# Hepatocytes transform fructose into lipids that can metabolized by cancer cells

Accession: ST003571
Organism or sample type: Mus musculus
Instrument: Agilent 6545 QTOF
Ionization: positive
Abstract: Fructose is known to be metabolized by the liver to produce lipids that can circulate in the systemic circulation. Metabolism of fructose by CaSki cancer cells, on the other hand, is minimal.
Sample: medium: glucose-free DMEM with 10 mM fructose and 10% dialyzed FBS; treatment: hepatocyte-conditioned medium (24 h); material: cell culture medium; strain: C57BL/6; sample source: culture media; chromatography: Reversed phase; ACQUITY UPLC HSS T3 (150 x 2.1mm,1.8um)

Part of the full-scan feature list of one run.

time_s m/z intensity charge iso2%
410 482.4 8.5e2 - -
413 498.3 7.4e2 - -
413 792.8 7.3e2 - -
417 282.3 7.2e3 - -
417 438.4 8.4e2 - -
419 396.9 1.9e3 - -
419 748.8 9.1e2 - -
424 748.8 8.9e2 - -
426 748.8 9.4e2 - -
438 792.8 8.8e2 - -
441 283.3 1.6e3 - -
446 710.4 8.9e2 1 -
446 918.6 8.3e2 1 -
447 654.3 9.9e4 1 5
447 724.4 4.2e4 1 7
447 637.3 4.1e4 1 5
447 738.4 2.2e4 1 8
447 659.3 9.5e3 1 6
447 681.3 4.9e3 1 8
447 675.3 1.9e3 1 -
447 752.4 1.4e3 1 -
451 234.2 5.5e3 - -
452 235.2 1.1e3 - -
457 748.8 8.3e2 - -
461 256.3 1.9e3 - -
463 748.8 8.3e2 - -
464 283.3 1.7e3 - -
469 756.4 8.1e2 - -
470 283.3 1.4e3 - -
475 748.8 9.9e2 - -
479 440.4 1.0e4 - -
480 792.8 8.8e2 - -
481 283.3 1.6e3 - -
482 440.4 1.3e4 1 6
485 354.3 9.9e2 - -
485 336.3 7.6e2 - -
485 441.4 1.0e3 - -
485 376.3 7.5e2 - -
486 283.3 1.5e3 - -
488 748.8 8.6e2 - -
493 248.2 1.4e3 - -
496 336.3 7.3e2 - -
498 270.3 8.6e2 - -
499 283.3 2.0e3 - -
502 748.8 8.8e2 - -
516 792.8 8.9e2 - -
520 748.8 9.4e2 - -
521 792.8 8.8e2 - -
529 748.8 8.0e2 - -
530 248.2 1.7e3 - -
534 424.3 1.3e3 1 -
535 408.3 4.1e3 1 -
535 487.4 2.0e3 1 -
535 221.2 7.3e2 - -
535 228.2 3.3e3 - -
535 211.2 1.1e3 - -
535 175.1 9.6e2 - -
536 473.4 7.2e3 1 7
536 748.8 8.4e2 - -
536 430.4 2.0e3 1 -
536 193.2 1.3e3 - -
536 554.2 8.4e2 1 -
537 250.2 9.3e2 - -
538 371.1 9.1e2 - -
547 792.8 8.0e2 - -
552 748.8 6.9e2 - -
563 792.8 7.1e2 - -
568 473.4 5.8e3 1 6
568 424.3 8.9e2 - -
568 408.3 3.1e3 1 -
568 250.2 9.6e2 - -
568 193.2 8.1e2 - -
568 198.2 7.1e2 - -
569 228.2 2.4e3 - -
569 430.4 1.6e3 1 -
569 487.4 1.5e3 1 -
569 221.2 9.2e2 - -
570 540.3 7.0e2 - -
571 334.3 9.3e2 - -
572 748.8 7.6e2 - -
574 792.8 6.9e2 - -
576 594.8 1.6e3 - -
577 792.8 7.2e2 - -
578 262.3 1.5e3 1 -
586 748.8 6.9e2 - -
588 792.8 8.8e2 - -
589 738.4 6.7e2 - -
589 654.3 9.0e2 - -
589 724.4 8.3e2 1 -
597 792.8 7.4e2 - -
603 792.8 7.1e2 - -
611 430.4 1.1e3 - -
613 220.9 3.0e3 - -
614 282.3 1.5e4 1 -
614 256.3 2.4e3 1 -
614 280.3 1.4e3 1 -
614 262.3 4.8e3 1 -
615 304.3 2.6e3 1 21
615 616.8 1.1e3 - -
615 792.8 8.2e2 - -
615 284.3 6.2e3 1 -
615 748.8 7.8e2 - -
616 408.3 7.9e2 - -
628 703.5 7.4e2 - -
633 681.5 1.0e3 - -
635 310.3 1.0e4 1 -
638 659.5 1.0e3 - -
640 660.0 6.7e2 - -
643 637.5 8.8e2 1 -
645 638.0 7.9e2 - -
645 792.8 7.0e2 - -
648 615.5 1.0e3 - -
649 616.0 7.9e2 - -
652 593.9 7.1e2 - -
655 593.4 1.0e3 - -
656 283.3 1.4e3 - -
657 311.3 8.0e2 - -
658 310.3 3.8e3 - -
660 298.3 1.5e3 - -
660 571.9 7.8e2 - -
661 468.4 8.0e3 1 6
661 571.4 1.1e3 1 -
662 283.3 1.3e3 - -
664 276.3 3.1e3 1 -
665 374.3 1.1e3 1 -
666 336.3 6.7e3 1 -
666 319.3 7.6e2 - -
668 549.4 8.6e2 - -
670 628.2 1.3e3 1 -
674 527.4 8.1e2 - -
680 505.4 8.0e2 - -
693 904.7 7.0e2 1 -
694 276.3 2.2e4 1 -
695 458.4 1.1e3 1 -
696 478.4 1.6e3 - -
696 413.3 1.4e3 1 -
696 391.3 1.1e3 - -
697 638.8 9.2e2 - -
710 472.4 1.2e3 - -
710 816.6 7.5e2 1 -
710 259.2 8.9e2 - -
711 393.3 8.7e3 1 4
711 371.3 9.0e3 1 4
711 458.4 3.4e3 1 -
711 409.3 1.0e3 - -
712 388.3 1.0e3 - -
712 336.3 7.8e2 - -
717 462.8 1.1e3 - -
717 772.6 6.7e2 - -
730 1094.6 8.0e2 - -
732 1094.9 1.3e3 - -
732 1095.1 9.8e2 - -
733 1095.4 6.7e2 - -
734 1094.7 9.9e2 - -
738 417.2 1.0e3 - -
741 666.4 1.1e3 1 -
741 659.3 3.4e3 1 18
742 708.4 1.2e5 1 6
742 722.4 7.4e4 1 7
742 638.3 2.7e4 1 7
742 621.3 2.4e4 1 6
742 643.3 1.9e4 1 6
742 736.4 4.2e3 1 13
742 694.4 1.3e3 1 -
742 665.3 2.7e3 - -
744 290.3 3.0e3 1 -
744 679.4 8.2e2 - -
751 540.4 3.4e3 1 7
759 304.3 6.8e2 - -
761 312.3 1.3e4 1 3
762 334.3 3.6e3 1 -
762 418.9 1.9e3 - -
762 280.3 1.3e3 1 -
762 202.9 1.2e3 - -
762 256.3 1.7e3 1 -
763 304.3 3.6e3 1 -
763 283.3 2.1e3 - -
763 329.2 8.2e2 - -
763 440.9 1.7e3 - -
763 284.3 1.2e3 - -
763 616.8 8.7e2 - -
763 408.3 7.8e2 - -
763 276.3 6.7e2 - -
766 649.7 7.1e2 - -
766 360.3 2.8e4 1 -
767 619.6 3.9e3 1 14
767 678.7 2.2e3 - -
769 362.3 7.6e2 - -
769 254.2 2.1e3 - -
769 303.3 2.0e3 - -
769 268.3 1.9e3 1 -
770 675.7 3.4e5 1 9
770 198.2 2.1e3 - -
770 184.2 1.8e3 - -
770 338.3 7.4e5 1 2
770 321.3 9.1e3 1 -
770 697.7 6.5e3 1 15
770 382.4 2.9e3 1 -
770 226.2 2.2e3 1 -
770 212.2 2.2e3 1 -
770 156.1 2.0e3 - -
770 594.8 9.3e2 - -
771 290.3 3.4e3 1 -
771 242.9 2.5e3 - -
771 240.2 2.2e3 - -
771 376.3 1.9e3 - -
771 170.2 1.8e3 - -
771 296.3 1.5e3 - -
771 283.3 1.1e3 - -
774 660.8 7.1e2 - -
780 283.3 8.8e2 - -
785 702.2 9.6e2 1 -
792 619.6 1.2e3 - -
792 376.3 7.9e2 - -
792 338.3 1.1e5 1 2
792 675.7 1.5e4 1 9
792 360.3 3.7e3 1 -
792 697.7 1.5e3 1 -
792 321.3 1.5e3 - -
792 283.3 1.1e3 - -
792 198.2 6.8e2 - -
797 283.3 8.7e2 - -
797 642.4 1.9e3 1 -
799 712.5 1.6e3 1 -
802 318.3 1.5e3 - -
807 506.4 1.4e3 - -
811 283.3 8.9e2 - -
814 441.3 1.5e3 1 -
815 419.3 1.3e3 - -
817 304.3 1.7e3 - -
820 304.3 1.5e3 1 -
824 579.5 8.1e2 1 -
826 283.3 1.1e3 - -
835 283.3 9.8e2 - -
839 304.3 7.5e2 - -
841 304.3 1.5e3 - -
851 801.6 8.3e3 1 17
851 822.5 6.1e3 1 21
851 806.5 1.4e3 1 -
851 344.3 1.3e3 1 -
851 828.6 1.3e3 1 -
851 219.2 1.2e3 - -
879 776.2 8.4e2 1 -
887 283.3 8.6e2 - -
888 318.3 1.3e3 - -
888 701.7 1.2e3 1 -
889 340.4 3.2e4 1 3
889 679.7 2.3e3 1 -
889 362.3 1.2e3 - -
889 621.6 6.7e2 - -
889 638.4 1.4e3 1 -
889 388.4 1.3e3 1 -
889 705.7 1.0e3 1 -
889 652.4 9.8e2 1 -
890 366.4 1.1e4 1 4
890 568.4 8.6e2 - -
894 568.5 2.1e3 1 17
897 522.5 1.9e3 1 -
897 536.5 1.2e3 1 -
899 740.5 1.4e3 1 -
899 670.5 1.2e3 1 -
902 304.3 1.3e3 - -
906 283.3 8.7e2 - -
907 318.3 1.3e3 1 -
911 366.4 1.8e3 - -
922 332.3 1.4e3 1 -
923 283.3 8.3e2 - -
923 318.3 1.9e3 1 -
930 502.4 7.4e2 - -
935 283.3 7.7e2 - -
946 283.3 7.9e2 - -
948 332.3 9.9e2 - -
949 318.3 6.9e2 - -
950 264.9 1.5e3 - -
954 487.4 1.1e3 - -
954 465.4 8.9e2 - -
955 552.5 1.4e3 1 -
955 566.5 8.8e2 - -
963 283.3 8.5e2 - -
977 332.3 1.1e3 - -
985 651.6 1.7e3 - -
989 652.6 8.0e2 - -
996 684.6 4.1e3 1 13
996 597.5 1.8e3 1 -
997 698.6 2.1e3 1 17
997 368.4 1.7e3 1 -
998 369.4 9.8e2 - -
999 283.3 8.7e2 - -
1006 346.3 7.3e2 - -
1007 358.3 1.1e3 - -
1023 924.3 9.4e2 1 -
1024 1215.7 1.2e3 1 -
1024 926.3 9.0e2 1 -
1024 563.6 8.0e2 - -
1024 1194.8 4.1e3 1 -
1024 346.3 2.0e3 1 -
1024 1199.8 6.8e2 1 -
1025 265.3 9.7e2 - -
1025 282.3 4.2e4 1 6
1025 592.6 3.7e3 1 16
1026 256.3 6.8e3 1 -
1026 280.3 4.4e3 1 -
1026 780.6 9.7e2 1 -
1027 338.3 3.4e3 1 -
1027 777.5 7.8e2 - -
1027 391.3 7.0e2 - -
1027 263.2 6.9e2 - -
1028 385.3 2.1e3 1 -
1029 304.3 7.8e2 - -
1035 694.5 7.0e2 - -
1039 617.5 1.0e3 - -
1039 582.5 9.4e2 1 -
1039 552.4 7.0e2 1 -
1040 530.4 7.7e2 - -
1040 650.6 6.9e2 - -
1043 760.6 6.8e2 1 -
1044 673.5 6.7e2 1 -
1048 283.3 8.6e2 - -
1050 550.6 1.4e3 - -
1056 513.4 1.4e3 1 25
1057 497.4 9.5e2 - -
1058 360.4 7.2e2 - -
1069 283.3 9.4e2 - -
1071 605.3 1.7e4 1 7
1071 643.3 7.8e2 - -
1081 764.6 1.7e3 1 -
1083 360.4 2.3e3 1 -
1083 585.4 8.7e2 - -
1083 563.5 8.5e2 1 -
1084 650.6 1.3e3 1 -
1087 696.5 1.4e3 - -
1087 529.5 1.3e3 1 -
1101 575.5 8.2e2 - -
1101 559.5 4.5e3 1 10
1101 537.5 4.2e3 1 8
1103 624.6 4.7e3 1 11
1103 638.7 2.2e3 1 -
1112 514.4 8.1e2 1 -
1113 585.4 8.9e2 1 -
1114 569.5 1.5e3 1 -
1115 529.5 1.3e3 1 -
1116 283.3 8.5e2 - -
1119 374.4 1.8e3 1 -
1128 766.6 2.1e4 - -
1129 701.4 4.8e3 1 17
1129 721.5 2.0e3 1 27
1130 764.6 3.3e5 1 11
1130 750.6 5.8e5 1 11
1130 663.5 1.5e5 1 7
1130 685.4 4.8e4 1 7
1130 680.5 3.5e4 1 9
1130 778.6 2.3e4 1 12
1130 1347.9 1.1e4 1 -
1130 707.5 7.2e3 1 11
1130 736.5 5.7e3 1 14
1130 1342.9 4.4e3 1 -
1130 792.6 1.1e3 1 -
1130 753.4 1.1e3 1 -
1131 1363.9 1.5e3 1 -
1131 688.4 6.9e2 - -
1145 227.0 7.5e2 - -
1149 512.4 3.7e3 1 -
1149 283.3 7.9e2 - -
1163 388.4 1.0e3 - -
1167 565.6 2.6e3 - -
1169 667.7 1.1e3 1 -
1170 565.6 3.4e3 1 10
1170 587.5 5.1e3 1 9
1170 652.7 4.3e3 1 14
1171 666.7 2.5e3 - -
1185 591.5 9.9e2 1 -
1193 684.2 1.2e3 1 -
1199 150.1 7.1e2 - -
1200 569.4 2.1e4 1 12
1200 531.5 4.9e3 1 10
1200 219.2 2.7e3 1 -
1200 575.5 1.3e3 1 -
1200 548.5 3.7e5 1 5
1200 475.4 5.6e4 1 5
1200 553.5 2.5e4 1 7
1200 419.4 2.1e4 1 5
1200 163.1 5.3e3 1 -
1200 402.4 5.2e3 1 6
1200 167.1 1.5e3 - -
1200 205.1 1.4e3 - -
1200 618.6 7.0e2 - -
1205 283.3 7.9e2 - -
1223 529.5 3.1e3 1 -
1227 680.7 1.2e3 1 -
1228 615.6 1.3e3 1 -
1228 593.6 1.2e3 1 -
1235 671.5 1.5e3 1 -
1239 619.5 1.6e3 1 -
1245 792.6 7.1e2 - -
1246 758.2 3.2e3 1 -
1250 283.3 9.0e2 - -
1264 728.5 7.0e2 - -
1265 806.6 4.1e3 - -
1266 727.5 1.2e3 - -
1266 722.5 7.0e2 - -
